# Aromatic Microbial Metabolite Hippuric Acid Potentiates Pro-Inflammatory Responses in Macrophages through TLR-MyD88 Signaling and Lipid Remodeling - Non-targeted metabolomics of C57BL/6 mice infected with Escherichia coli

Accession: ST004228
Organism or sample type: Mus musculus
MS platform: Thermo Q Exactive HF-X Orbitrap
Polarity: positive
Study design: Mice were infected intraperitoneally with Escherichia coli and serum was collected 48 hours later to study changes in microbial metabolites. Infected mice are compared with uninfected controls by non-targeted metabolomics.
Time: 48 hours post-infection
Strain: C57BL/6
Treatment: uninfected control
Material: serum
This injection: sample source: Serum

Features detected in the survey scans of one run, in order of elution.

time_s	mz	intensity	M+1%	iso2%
80	296.223	5.4e5	-	-
80	452.338	5.0e5	-	-
80	284.222	4.9e5	-	-
80	380.280	4.9e5	-	-
80	347.259	4.8e5	-	-
80	363.253	4.7e5	-	-
80	296.186	4.4e5	-	-
80	261.222	4.1e5	-	-
80	291.232	4.0e5	-	-
80	243.211	3.5e5	-	-
80	217.196	3.4e5	-	-
80	289.217	3.3e5	-	-
80	313.274	3.3e5	-	-
80	309.243	3.1e5	-	-
81	253.144	3.5e6	14	-
81	242.175	2.4e6	-	-
81	265.180	1.8e6	-	-
81	297.243	1.7e6	-	-
81	281.175	9.4e5	-	-
81	379.212	9.0e5	-	-
81	254.176	8.3e5	-	-
81	293.212	5.3e5	-	-
81	281.212	5.0e5	-	-
81	365.269	4.0e5	-	-
81	235.206	3.9e5	-	-
81	221.190	3.2e5	-	-
82	389.254	2.6e6	69	-
82	268.155	2.0e6	-	-
82	427.265	1.8e6	76	-
82	79.496	1.2e6	-	-
82	680.481	1.1e6	-	-
82	583.378	1.0e6	-	-
82	415.321	9.2e5	-	-
82	730.465	9.0e5	-	-
82	362.987	8.4e5	-	-
82	363.238	8.0e5	-	-
82	267.196	7.2e5	-	-
82	259.170	6.2e5	-	-
82	263.165	6.2e5	-	-
82	241.180	5.9e5	-	-
82	483.647	5.1e5	109	-
82	320.952	4.9e5	-	-
82	455.182	4.2e5	-	-
82	337.238	4.1e5	-	-
82	356.280	4.1e5	-	-
82	243.196	4.0e5	-	-
83	294.862	6.0e6	60	-
83	357.215	5.0e6	34	-
83	654.333	4.7e6	36	-
83	529.255	4.2e6	27	-
83	79.384	4.1e6	-	-
83	498.805	4.1e6	49	-
83	637.306	3.5e6	33	-
83	79.385	2.8e6	-	-
83	585.318	2.7e6	29	-
83	663.455	2.5e6	46	-
83	332.872	2.4e6	91	-
83	391.285	2.3e6	20	-
83	272.186	1.9e6	-	-
83	351.244	1.9e6	67	-
83	371.102	1.9e6	-	-
83	425.775	1.8e6	60	-
83	79.496	1.8e6	-	-
83	178.615	1.3e6	-	-
83	363.192	1.3e6	-	-
83	266.187	1.3e6	-	-
83	502.317	1.2e6	-	-
83	292.193	1.1e6	-	-
83	178.618	1.1e6	-	-
83	431.316	1.1e6	-	-
83	355.070	7.8e5	-	-
83	141.066	7.7e5	-	-
83	219.175	7.3e5	-	-
83	228.160	7.0e5	-	-
83	263.685	6.7e5	-	-
83	332.280	6.0e5	-	-
83	178.866	5.7e5	-	-
83	322.078	5.7e5	-	-
83	463.802	5.6e5	-	-
83	640.394	5.5e5	-	-
83	554.177	5.5e5	-	-
83	427.252	5.4e5	-	-
83	266.139	5.2e5	-	-
83	429.373	4.3e5	-	-
83	215.165	3.8e5	-	-
83	319.264	3.6e5	-	-
84	107.049	6.3e6	6	-
84	384.773	5.2e6	46	-
84	256.851	3.1e6	49	-
84	599.391	2.3e6	33	-
84	297.083	2.1e6	-	-
84	322.212	1.6e6	30	-
84	341.353	1.3e6	-	-
84	372.221	1.1e6	41	-
84	135.081	1.0e6	-	-
84	485.291	9.0e5	-	-
84	360.290	8.2e5	-	-
84	251.128	8.0e5	-	-
84	225.113	8.0e5	-	-
84	526.362	6.9e5	-	-
84	389.112	6.7e5	-	-
84	299.062	6.5e5	-	-
84	190.072	5.6e5	-	-
84	315.254	5.3e5	-	-
84	269.212	5.2e5	-	-
84	379.285	4.9e5	-	-
84	445.121	4.8e5	-	-
84	311.295	4.6e5	-	-
84	403.285	4.3e5	-	-
84	396.311	4.2e5	-	-
84	252.160	3.7e5	-	-
84	165.164	3.4e5	-	-
84	287.237	3.1e5	-	-
86	313.144	6.6e6	19	-
86	91.055	6.2e6	-	-
86	338.342	6.0e6	20	-
86	310.238	4.5e6	16	-
86	181.086	3.7e6	-	-
86	430.244	2.6e6	22	19
86	223.097	1.9e6	-	-
86	285.291	1.2e6	-	-
86	225.149	1.1e6	-	-
86	190.050	1.1e6	-	-
86	399.251	1.0e6	-	-
86	374.327	1.0e6	-	-
86	151.149	9.9e5	-	-
86	251.047	9.2e5	-	-
86	309.207	9.0e5	-	-
86	163.076	8.4e5	-	-
86	451.319	7.4e5	-	-
86	401.342	7.1e5	-	-
86	269.248	6.3e5	-	-
86	353.269	5.7e5	-	-
86	414.322	5.6e5	-	-
86	464.284	5.5e5	-	-
86	225.061	5.5e5	-	-
86	197.154	5.0e5	-	-
86	205.086	4.6e5	-	-
86	335.222	4.3e5	-	-
86	420.311	4.3e5	-	-
86	177.087	4.3e5	-	-
86	265.217	3.9e5	-	-
86	202.108	3.5e5	-	-
86	307.191	3.1e5	-	-
87	223.064	5.6e6	-	-
87	372.311	5.4e6	21	-
87	381.203	5.1e6	20	-
87	263.237	5.1e6	19	-
87	355.285	3.7e6	21	-
87	337.274	1.7e6	27	-
87	245.227	1.6e6	21	-
87	357.300	1.4e6	-	-
87	265.253	9.9e5	-	-
87	399.326	9.8e5	-	-
87	235.133	9.0e5	-	-
87	339.290	8.9e5	-	-
87	330.170	6.1e5	-	-
87	326.269	6.1e5	-	-
87	315.205	5.9e5	-	-
87	437.265	5.8e5	-	-
87	326.306	5.6e5	-	-
87	332.120	5.1e5	-	-
87	460.255	5.0e5	-	-
87	269.227	4.6e5	-	-
87	367.212	4.5e5	-	-
87	390.322	4.3e5	-	-
87	191.180	4.2e5	-	-
87	225.043	3.8e5	-	-
87	327.253	3.5e5	-	-
87	295.264	3.3e5	-	-
88	415.212	3.5e6	25	-
88	284.295	1.4e6	-	-
88	281.139	1.1e6	-	-
88	121.065	8.9e5	-	-
88	224.064	7.0e5	-	-
88	253.180	6.0e5	-	-
88	84.284	6.0e5	-	-
88	283.191	6.0e5	-	-
88	374.579	5.9e5	-	-
88	153.128	5.3e5	-	-
88	227.201	5.1e5	-	-
88	84.285	4.1e5	-	-
88	105.034	4.0e5	-	-
88	279.196	4.0e5	-	-
88	349.202	3.7e5	-	-
88	373.274	3.3e5	-	-
89	419.775	1.5e6	65	-
89	387.193	1.2e6	-	-
89	404.207	1.1e6	-	-
89	202.144	9.9e5	-	-
89	408.312	7.8e5	-	-
89	300.290	4.5e5	-	-
89	133.065	4.2e5	-	-
89	195.088	3.6e5	-	-
89	297.134	3.3e5	-	-
89	246.134	3.2e5	-	-
89	327.078	3.2e5	-	-
89	353.233	3.1e5	-	-
90	417.337	1.7e6	33	-
90	387.181	1.6e6	-	-
90	280.186	1.2e6	-	-
90	603.294	1.0e6	-	-
90	621.304	9.6e5	-	-
90	223.133	8.8e5	-	-
90	251.165	6.5e5	-	-
90	244.155	5.9e5	-	-
90	325.201	4.7e5	-	-
90	225.185	4.7e5	-	-
90	297.170	3.7e5	-	-
90	311.222	3.7e5	-	-
90	230.176	3.6e5	-	-
90	271.191	3.4e5	-	-
90	250.181	3.3e5	-	-
90	293.175	3.3e5	-	-
90	83.086	3.2e5	-	-
90	239.201	3.2e5	-	-
91	316.212	6.9e6	-	-
91	109.102	3.4e6	-	-
91	363.217	1.3e6	-	-
91	213.149	7.9e5	-	-
91	209.154	7.7e5	-	-
91	192.115	7.7e5	-	-
91	318.192	6.6e5	-	-
91	327.009	5.6e5	-	-
91	165.128	5.4e5	-	-
91	311.186	5.4e5	-	-
91	290.197	4.7e5	-	-
91	267.123	4.6e5	-	-
91	269.139	4.6e5	-	-
91	167.144	3.9e5	-	-
92	123.117	2.1e6	-	-
92	209.118	1.4e6	-	-
92	195.138	1.4e6	-	-
92	153.091	1.3e6	-	-
92	99.081	1.0e6	-	-
92	151.112	9.9e5	-	-
92	163.112	8.9e5	-	-
92	246.170	8.6e5	-	-
92	241.144	7.8e5	-	-
92	291.196	6.8e5	-	-
92	195.102	6.7e5	-	-
92	185.118	6.6e5	-	-
92	288.254	5.9e5	-	-
92	85.065	5.8e5	-	-
92	155.071	5.5e5	-	-
92	193.159	5.5e5	-	-
92	95.049	5.3e5	-	-
92	183.138	4.9e5	-	-
92	334.186	4.4e5	-	-
92	283.154	4.4e5	-	-
92	151.076	4.1e5	-	-
92	323.059	4.0e5	-	-
92	249.149	3.8e5	-	-
92	167.071	3.5e5	-	-
92	191.143	3.4e5	-	-
93	111.081	2.5e6	-	-
93	107.086	1.6e6	-	-
93	211.133	1.3e6	-	-
93	125.096	1.1e6	-	-
93	188.129	7.8e5	-	-
93	267.160	7.3e5	-	-
93	169.123	6.8e5	-	-
93	295.191	6.4e5	-	-
93	271.154	6.1e5	-	-
93	226.181	5.8e5	-	-
93	288.181	5.0e5	-	-
93	211.170	4.9e5	-	-
93	248.150	4.2e5	-	-
93	83.049	3.8e5	-	-
95	228.196	5.3e6	12	-
95	121.101	2.7e6	-	-
95	141.091	1.7e6	-	-
95	101.060	1.7e6	-	-
95	139.076	1.5e6	-	-
95	167.107	1.3e6	-	-
95	188.165	1.2e6	-	-
95	260.150	7.6e5	-	-
95	239.128	7.5e5	-	-
95	229.144	7.5e5	-	-
95	111.044	6.9e5	-	-
95	317.248	6.9e5	-	-
95	232.155	6.3e5	-	-
95	285.170	5.3e5	-	-
95	306.192	5.0e5	-	-
96	97.065	4.5e6	-	-
96	169.086	3.5e6	-	-
96	115.076	2.7e6	-	-
96	137.096	1.9e6	-	-
96	410.327	1.5e6	-	-
96	109.065	1.4e6	-	-
96	183.102	1.4e6	-	-
96	227.128	1.3e6	-	-
96	139.112	1.1e6	-	-
96	215.128	7.4e5	-	-
96	131.071	5.9e5	-	-
96	129.091	5.8e5	-	-
96	244.191	5.7e5	-	-
96	336.202	5.3e5	-	-
96	214.181	5.3e5	-	-
97	99.044	1.8e6	-	-
97	243.102	1.7e6	-	-
97	155.107	1.3e6	-	-
97	113.060	1.3e6	-	-
97	262.165	1.2e6	-	-
97	171.102	8.7e5	-	-
97	125.060	8.3e5	-	-
97	346.223	8.1e5	-	-
97	127.076	7.3e5	-	-
97	358.283	6.4e5	-	-
97	213.113	5.9e5	-	-
97	211.097	4.5e5	-	-
97	127.112	4.3e5	-	-
97	304.176	4.2e5	-	-
97	292.176	4.0e5	-	-
98	278.186	4.5e6	-	-
98	58.038	1.8e6	-	-
98	181.123	1.4e6	-	-
98	197.118	1.0e6	-	-
98	552.403	7.8e5	-	-
98	265.196	7.7e5	-	-
98	340.085	7.5e5	-	-
98	269.175	6.4e5	-	-
98	290.160	4.9e5	-	-
98	397.310	3.2e5	-	-
99	591.386	7.3e5	-	-
99	177.128	6.3e5	-	-
99	276.181	5.2e5	-	-
99	324.202	5.2e5	-	-
100	104.107	2.3e6	-	-
100	485.359	1.5e6	33	-
100	317.216	1.3e6	-	-
100	260.186	8.6e5	-	-
100	524.401	8.6e5	-	-
100	568.361	7.6e5	-	-
100	528.309	5.8e5	-	-
100	278.160	5.5e5	-	-
100	157.086	4.8e5	-	-
100	320.207	4.5e5	-	-
100	255.123	4.3e5	-	-
100	58.476	3.1e5	-	-
101	357.279	2.1e6	-	-
101	520.363	1.9e6	-	-
101	703.576	1.6e6	54	-
101	701.560	1.4e6	56	-
101	481.313	1.2e6	-	-
101	572.372	1.2e6	-	-
101	362.759	7.8e5	66	-
101	268.191	4.7e5	-	-
102	571.360	2.2e6	-	-
102	278.688	1.7e6	-	-
102	361.274	1.1e6	-	-
102	504.309	9.3e5	-	-
102	184.061	8.2e5	-	-
102	125.000	8.1e5	-	-
103	555.365	1.2e6	-	-
103	86.096	7.5e5	-	-
103	533.326	7.4e5	-	-
103	425.346	7.3e5	-	-
103	190.087	7.2e5	-	-
103	313.274	5.3e5	-	-
103	130.065	4.5e5	-	-
105	63.148	3.8e6	-	-
105	58.374	2.5e6	-	-
105	520.308	1.4e6	-	-
105	60.593	1.4e6	-	-
105	60.705	1.1e6	-	-
105	63.259	1.0e6	-	-
105	510.393	9.8e5	-	-
105	480.279	8.4e5	-	-
105	448.343	7.0e5	-	-
105	175.153	6.9e5	-	-
105	266.160	6.5e5	-	-
105	218.139	4.9e5	-	-
106	548.372	6.7e6	40	-
106	570.356	6.1e6	-	-
106	60.481	5.1e6	-	-
106	550.388	4.6e6	32	-
106	426.358	4.5e6	37	-
106	480.309	3.8e6	-	-
106	131.091	3.5e6	-	-
106	538.388	2.6e6	31	-
106	590.382	1.8e6	-	-
106	136.083	1.7e6	-	-
106	156.112	1.4e6	-	-
106	142.083	1.3e6	-	-
106	298.115	1.1e6	-	-
106	60.706	1.0e6	-	-
106	131.342	9.3e5	-	-
106	130.838	6.6e5	-	-
106	136.112	5.9e5	-	-
106	438.298	4.4e5	-	-
107	58.039	6.7e6	-	-
107	60.482	5.2e6	-	-
107	400.343	4.2e6	24	-
107	520.362	3.9e6	-	-
107	63.148	3.5e6	-	-
107	131.093	3.2e6	-	-
107	130.587	2.9e6	-	-
107	58.374	2.5e6	-	-
107	130.589	2.3e6	-	-
